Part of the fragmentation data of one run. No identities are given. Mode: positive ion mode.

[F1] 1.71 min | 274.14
79.0218 184
90.9482 140
105.9174 198
133.9483 166
135.9278 180
151.9587 228
195.9488 299
202.0862 999
256.1331 576
274.1435 363

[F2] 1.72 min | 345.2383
96.0811 71
114.0916 999
115.0947 49
132.1020 150
137.0596 83
227.1751 88
228.1592 606
229.1616 76
245.1858 161
327.2278 221

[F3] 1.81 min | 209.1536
95.0495 999
99.0444 290
107.0858 108
121.1014 86
133.1012 123
149.0961 128
151.1118 127
153.0910 362
203.9383 120
209.1534 147

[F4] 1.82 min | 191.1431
95.0860 243
107.0858 550
121.0649 283
121.1013 492
131.0856 327
133.1012 706
135.0805 279
149.0960 290
173.1324 544
191.1429 999

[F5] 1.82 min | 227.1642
95.0496 999
97.0652 341
99.0444 482
107.0857 239
114.0916 220
115.0756 732
133.1013 501
151.1119 202
153.0910 398
173.1323 204

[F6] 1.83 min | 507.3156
205.0464 5
221.9617 7
266.1840 7
377.2042 17
379.2677 204
380.2713 32
490.2903 8
507.3153 999

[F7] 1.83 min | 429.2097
411.1988 999
412.2027 175
429.2100 224

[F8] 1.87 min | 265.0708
53.0394 38
69.0342 118
81.0341 729
99.0445 55
109.0289 335
121.0288 999
122.0321 72
127.0392 37
139.0392 78
265.0711 102

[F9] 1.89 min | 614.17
57.0343 39
71.0499 303
72.0532 65
85.0290 426
86.0324 82
129.0549 38
303.0503 968
304.0536 939
305.0556 999
306.0584 216

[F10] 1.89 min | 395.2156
264.1217 14
267.1682 239
268.1711 24
377.2036 13
395.2158 999

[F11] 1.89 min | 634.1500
85.0289 59
185.0423 113
324.0242 480
325.0299 351
326.0352 104
331.1001 999
332.1039 296
387.0316 63
487.0849 88
634.1469 168

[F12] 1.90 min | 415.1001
89.0603 53
121.0287 294
167.0704 142
237.0336 158
374.9799 999
375.9827 217
388.9581 120
392.9899 251
393.9940 48
415.1005 337

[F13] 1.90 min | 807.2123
208.1709 10
305.0634 12
338.7294 12
415.1003 999
416.1042 137

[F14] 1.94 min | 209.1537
95.0496 566
107.0858 520
121.1013 371
125.0962 999
149.0962 523
151.1118 598
153.0910 488
191.1430 476
203.9383 548
209.1536 607

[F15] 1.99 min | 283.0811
63.9430 174
69.0340 56
81.0340 175
85.0290 66
89.0601 62
109.0286 75
114.0915 135
121.0286 999
122.0318 55
139.0391 65

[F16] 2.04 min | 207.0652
91.0546 363
119.0493 999
147.0440 888
149.0961 98
157.0397 107
175.0389 887
179.0701 111
184.9691 249
192.0418 119
207.0652 211

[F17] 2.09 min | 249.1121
129.0701 188
131.0856 292
159.0805 690
161.0961 232
171.0804 144
187.0753 499
189.0910 308
204.0778 289
231.1013 180
249.1120 999

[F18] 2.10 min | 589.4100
588.4098 999
589.4128 818

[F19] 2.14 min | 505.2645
57.0343 205
63.9783 319
73.0290 419
85.0290 328
99.0809 999
133.0498 213
135.1169 212
155.1065 372
193.1587 184
211.1694 402

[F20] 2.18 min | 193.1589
95.0860 434
107.0859 297
109.1016 654
119.0858 454
123.0807 290
133.1014 457
135.1169 999
137.0962 298
175.1482 539
193.1588 861

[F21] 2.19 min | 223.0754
62.0192 454
71.9300 74
90.9482 45
155.9746 69
167.0855 321
178.0777 999
179.0853 549
180.0890 77
195.0802 56
223.0754 698

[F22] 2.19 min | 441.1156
65.9290 52
65.9338 53
65.9368 47
114.0915 999
115.0948 165
147.0443 152
227.1753 82
228.1591 63
228.1792 57
441.1171 348

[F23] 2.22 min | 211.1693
69.0705 176
95.0859 389
107.0858 193
109.1014 999
119.0858 219
123.0806 146
133.1012 213
135.1168 745
137.0961 194
175.1481 208

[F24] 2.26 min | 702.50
701.4937 999
702.4967 921

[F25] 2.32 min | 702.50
701.4931 999
702.4962 865

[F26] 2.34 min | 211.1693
81.0704 132
95.0496 383
95.0859 369
99.0444 138
99.0808 999
109.1015 500
135.1168 209
137.0961 354
155.1067 297
193.1589 149

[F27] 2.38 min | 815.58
64.2456 48
316.7068 5
815.5801 999

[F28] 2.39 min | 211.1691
69.0705 163
81.0704 159
95.0859 337
107.0859 183
109.1015 999
119.0857 191
133.1013 181
135.1169 746
137.0961 199
175.1481 165

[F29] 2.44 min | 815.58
125.8645 6
140.0248 6
375.9841 6
461.0352 7
815.5804 999

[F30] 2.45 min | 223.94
55.9351 101
61.0113 103
62.0191 999
71.9298 131
90.9480 109
137.0117 107
155.9746 180
165.0064 398
165.0543 87
177.9562 120

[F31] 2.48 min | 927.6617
927.6620 999

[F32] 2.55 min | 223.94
55.9351 101
61.0113 89
62.0191 999
71.9299 153
90.9481 84
118.9250 96
137.0119 105
155.9747 199
165.0065 411
177.9562 138

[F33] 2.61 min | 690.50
65.9329 8
690.4962 999

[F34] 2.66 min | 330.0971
114.0916 28
228.0654 22
242.0438 64
257.0679 246
258.0714 33
272.0912 999
273.0945 129

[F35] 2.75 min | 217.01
61.0113 154
105.0701 42
119.0855 30
139.0001 64
155.0705 43
157.0109 999
159.1167 35
161.0961 50
174.9848 45
199.1474 34

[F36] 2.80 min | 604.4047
89.0600 28
114.0915 31
209.1608 20
558.3984 999
559.4009 265
576.3198 21
576.4093 612
577.3976 696
578.3978 153
604.4091 240

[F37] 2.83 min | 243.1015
81.0703 170
84.9601 134
91.0548 87
95.0494 107
109.0650 92
119.0490 109
137.0595 167
147.0439 999
165.0545 727
243.1010 72

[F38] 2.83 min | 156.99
53.9398 40
74.9381 120
78.9975 171
97.0079 274
106.9922 961
115.9642 434
116.0053 46
125.0026 999
126.9555 66
133.9746 74

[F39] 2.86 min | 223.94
55.9352 93
62.0191 999
71.9299 166
90.9481 101
93.0702 102
118.9250 96
155.9745 260
165.0065 349
165.0546 111
177.9562 176

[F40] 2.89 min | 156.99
53.9398 43
74.9381 136
78.9975 171
92.9485 41
97.0079 260
106.9922 999
115.9642 446
125.0026 967
126.9556 61
133.9747 75

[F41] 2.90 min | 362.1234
244.0600 69
256.0602 24
272.0550 516
273.0585 53
287.0779 149
302.1017 30
315.0736 197
316.0759 30
330.0968 999
331.1000 175

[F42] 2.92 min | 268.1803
74.0969 999
75.1002 33
175.1227 126
195.0912 438
196.0948 49
268.1800 154

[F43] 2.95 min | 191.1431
105.9632 282
107.0858 555
109.1014 712
121.1012 514
131.0855 388
133.1012 437
135.0804 338
150.9509 294
173.1323 506
191.1429 999

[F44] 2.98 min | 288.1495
92.0497 16
94.0654 98
195.0915 999
196.0950 124
288.1490 676

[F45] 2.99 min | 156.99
74.9380 112
78.9975 161
92.9485 39
97.0079 272
106.9922 964
110.0715 40
115.9642 420
125.0026 999
126.9555 64
133.9746 70

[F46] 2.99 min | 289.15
92.0497 28
94.0655 103
195.0916 999
196.0951 252
289.1525 224

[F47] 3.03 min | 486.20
64.0480 167
185.0416 48
229.0676 61
299.0731 12
317.0839 999
318.0872 173
319.0893 39
348.8822 11
457.7145 12
486.1973 21

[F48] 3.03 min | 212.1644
67.0547 204
69.0705 394
81.0703 334
83.0860 578
88.0761 999
93.0702 320
107.0858 237
149.1324 516
166.1588 663
212.1644 205

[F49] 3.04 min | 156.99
53.9398 40
74.9381 145
78.9975 161
92.9485 42
97.0079 270
106.9922 999
115.9642 500
125.0026 980
126.9555 64
133.9746 84

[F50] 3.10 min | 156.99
53.9397 39
74.9380 128
78.9975 165
97.0079 280
106.9922 987
110.0715 38
115.9642 469
125.0025 999
126.9554 68
133.9746 76

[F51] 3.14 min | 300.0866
62.0189 17
79.0213 10
114.0917 11
208.8855 10
270.0392 999
271.0426 116
285.0627 850
286.0653 115
300.0863 589

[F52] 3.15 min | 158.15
55.9351 652
78.9975 190
97.0079 248
106.9922 999
117.9596 171
125.0026 925
128.9508 899
135.9453 437
146.9612 219
158.1538 156

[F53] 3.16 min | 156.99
74.9380 131
78.9975 158
92.9484 41
97.0079 266
102.0917 58
106.9922 999
115.9642 476
125.0026 967
126.9555 59
133.9747 69

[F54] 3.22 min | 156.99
74.9380 138
78.9975 170
92.9484 40
97.0079 260
106.9922 985
110.0714 38
115.9642 462
125.0025 999
126.9554 57
133.9747 74

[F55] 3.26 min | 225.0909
91.0546 194
129.0699 275
141.0697 503
155.0854 319
166.0776 194
167.0853 198
169.1010 564
179.0853 999
197.0959 892
225.0909 209

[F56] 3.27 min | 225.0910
91.0547 270
129.0700 275
141.0697 542
155.0855 345
169.1011 569
179.0854 999
180.0887 329
197.0960 767
198.0992 286
225.0912 198

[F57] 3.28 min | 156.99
74.9381 148
78.9975 171
92.9484 46
97.0080 282
106.9922 999
110.0715 37
115.9642 505
125.0026 982
126.9555 64
133.9746 73

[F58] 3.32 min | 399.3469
55.0550 67
57.0705 358
65.9276 75
65.9306 64
71.0861 999
83.0493 74
85.1017 393
101.0600 606
111.0442 862
129.0548 315

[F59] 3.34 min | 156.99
74.9381 146
78.9975 175
92.9485 55
97.0079 269
106.9922 997
110.0715 39
115.9643 541
125.0026 999
126.9555 60
133.9747 86

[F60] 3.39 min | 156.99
53.9398 37
74.9381 153
78.9975 177
92.9484 43
97.0079 276
106.9922 996
115.9642 513
125.0026 999
126.9554 57
133.9746 85

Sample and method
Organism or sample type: Euphorbiaceae
Acquired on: Q-Exactive Plus
Preparation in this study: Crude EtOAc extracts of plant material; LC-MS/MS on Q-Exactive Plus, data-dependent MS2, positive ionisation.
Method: Q-Exactive Plus, ddMS2, positive mode
Extract: ethyl acetate
Material: plant crude extract
Setting: New Caledonia
Data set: New Caledonian Euphorbiaceae part2
Accession: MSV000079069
